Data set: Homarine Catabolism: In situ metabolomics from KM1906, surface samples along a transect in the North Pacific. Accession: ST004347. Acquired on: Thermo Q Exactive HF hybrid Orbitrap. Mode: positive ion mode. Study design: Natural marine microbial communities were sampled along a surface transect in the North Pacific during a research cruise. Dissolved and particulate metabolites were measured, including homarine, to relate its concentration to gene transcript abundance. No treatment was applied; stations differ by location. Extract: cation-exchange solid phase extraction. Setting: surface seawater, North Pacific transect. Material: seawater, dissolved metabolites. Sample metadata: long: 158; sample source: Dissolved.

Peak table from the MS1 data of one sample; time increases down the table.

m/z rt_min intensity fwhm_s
127.076 4.83 1.5e4 14
97.042 4.85 7.8e4 27
147.055 4.85 3.8e4 30
208.935 4.85 2.0e4 46
316.285 4.85 1.8e4 28
136.062 4.86 5.7e4 29
401.888 4.86 2.3e4 23
95.801 4.86 2.0e4 24
160.097 4.86 1.9e4 8
533.281 4.86 1.8e4 6
384.146 4.86 1.6e4 18
216.096 4.88 4.0e4 92
493.328 4.88 3.0e4 42
318.301 4.88 1.8e4 34
78.956 4.88 1.8e4 19
478.866 4.88 1.8e4 28
432.239 4.88 1.7e4 26
208.170 4.90 2.2e4 58
117.139 4.90 1.9e4 38
346.025 4.90 1.9e4 19
199.049 4.90 1.8e4 30
288.254 4.90 1.8e4 5
186.149 4.91 1.9e4 30
334.311 4.91 1.8e4 25
552.872 4.91 1.7e4 7
355.369 4.93 3.5e4 12
97.992 4.93 2.3e4 44
198.149 4.93 1.7e4 18
232.114 4.93 1.5e4 6
382.878 4.93 1.5e4 8
172.133 4.93 1.5e4 8
141.114 4.94 7.6e4 24
124.040 4.94 6.4e4 45
239.128 4.94 2.0e4 10
388.212 4.96 2.9e4 45
182.118 4.96 1.7e4 15
416.374 4.97 1.8e4 38
147.959 4.97 1.8e4 8
129.139 4.97 1.6e4 25
350.327 4.97 1.6e4 18
